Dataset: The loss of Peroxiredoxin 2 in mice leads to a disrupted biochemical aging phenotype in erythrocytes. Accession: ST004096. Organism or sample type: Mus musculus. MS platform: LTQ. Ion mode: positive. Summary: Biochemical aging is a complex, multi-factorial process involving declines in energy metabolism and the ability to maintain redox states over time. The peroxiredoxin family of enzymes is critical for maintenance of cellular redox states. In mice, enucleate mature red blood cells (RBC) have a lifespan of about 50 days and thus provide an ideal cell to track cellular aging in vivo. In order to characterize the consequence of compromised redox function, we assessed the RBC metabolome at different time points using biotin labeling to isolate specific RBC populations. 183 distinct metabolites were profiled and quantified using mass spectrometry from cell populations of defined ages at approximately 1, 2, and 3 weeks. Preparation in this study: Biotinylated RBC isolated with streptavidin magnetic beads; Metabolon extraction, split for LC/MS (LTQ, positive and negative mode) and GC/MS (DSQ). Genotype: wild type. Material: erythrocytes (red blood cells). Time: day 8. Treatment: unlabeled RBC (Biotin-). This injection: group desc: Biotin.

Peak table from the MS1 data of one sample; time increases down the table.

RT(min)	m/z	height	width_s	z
3.56	415.0	6.5e4	2	-
3.56	464.0	6.1e4	3	1
3.56	425.2	5.8e4	3	-
3.56	382.0	5.1e4	2	-
3.56	594.9	4.8e4	2	-
3.56	426.2	3.7e4	3	-
3.56	430.5	2.2e4	3	-
3.56	443.1	2.1e4	2	-
3.56	610.9	1.9e4	3	-
3.56	228.0	1.9e4	4	-
3.56	336.2	1.3e4	2	-
3.56	358.2	1.3e4	4	-
3.56	603.9	1.3e4	4	-
3.56	584.1	1.3e4	2	-
3.56	604.8	1.2e4	2	-
3.56	606.0	8.9e3	4	1
3.56	468.9	8.5e3	3	-
3.56	368.2	8.0e3	2	-
3.56	583.1	7.9e3	2	-
3.56	365.1	7.6e3	3	-
3.56	454.3	7.5e3	3	-
3.57	134.2	6.6e4	3	-
3.57	578.0	2.8e4	2	-
3.57	289.1	2.4e4	4	-
3.57	422.1	2.3e4	2	-
3.57	444.0	2.1e4	4	-
3.57	336.9	1.5e4	2	-
3.57	296.0	1.5e4	4	-
3.57	453.1	1.3e4	5	-
3.57	265.1	1.3e4	12	-
3.57	341.2	1.0e4	3	-
3.57	462.9	7.9e3	4	-
3.58	298.0	2.8e4	3	-
3.58	311.9	2.5e4	3	-
3.58	329.2	2.2e4	7	-
3.58	311.0	1.7e4	6	-
3.58	696.4	1.6e4	2	-
3.58	429.1	1.1e4	4	-
3.58	340.1	9.8e3	2	-
3.58	468.2	7.7e3	5	-
3.58	297.0	2.4e4	7	-
3.58	357.3	1.6e4	2	-
3.58	465.2	1.2e4	3	-
3.58	332.1	9.2e3	11	-
3.59	364.2	9.6e3	3	-
3.59	306.5	8.7e3	2	-
3.61	345.2	1.0e4	2	-
3.61	322.1	5.5e4	2	-
3.61	411.3	4.6e4	11	-
3.61	327.2	2.4e4	2	-
3.61	141.2	1.9e4	14	-
3.61	326.3	1.3e4	6	-
3.61	478.1	1.3e4	2	1
3.61	305.2	1.2e4	3	-
3.61	811.3	8.6e3	5	-
3.62	343.1	1.8e4	2	-
3.62	146.2	1.4e4	12	-
3.62	344.2	1.2e4	2	-
3.63	411.8	2.8e4	4	-
3.64	190.0	5.7e4	3	-
3.65	379.2	2.5e4	3	1
3.65	369.3	8.3e3	4	-
3.65	463.9	5.5e4	2	1
3.65	138.2	1.5e4	37	-
3.65	370.8	1.2e4	3	1
3.66	386.3	2.1e4	2	1
3.67	410.9	2.8e4	6	-
3.67	393.3	8.0e3	6	-
3.68	101.2	1.2e4	7	-
3.68	811.4	8.7e3	2	-
3.69	273.1	2.1e4	9	-
3.69	286.2	1.5e4	2	-
3.70	365.1	8.4e3	3	-
3.70	176.1	2.5e4	16	-
3.70	360.1	1.3e4	2	1
3.70	407.3	8.2e3	3	-
3.71	319.0	2.3e4	2	-
3.71	249.1	1.1e4	4	-
3.72	408.3	2.9e4	2	-
3.72	392.2	1.0e4	3	-
3.72	410.2	1.7e4	17	-
3.72	116.2	1.4e4	39	-
3.72	400.2	8.4e3	3	-
3.73	144.2	1.0e4	63	-
3.74	164.1	4.0e4	77	-
3.74	271.1	1.9e4	16	-
3.74	439.2	1.7e4	3	1
3.75	143.2	2.7e4	8	-
3.76	160.2	1.9e4	18	-
3.76	121.2	1.4e4	16	-
3.77	240.1	3.7e4	3	-
3.77	423.2	2.8e4	2	1
3.77	414.5	1.1e4	3	-
3.77	413.2	1.0e4	3	-
3.77	321.2	3.3e4	2	-
3.77	329.8	2.7e4	4	-
3.77	430.2	1.9e4	3	1
3.78	326.5	1.0e4	5	-
3.78	424.0	9.0e3	3	-
3.79	163.1	4.6e4	9	-
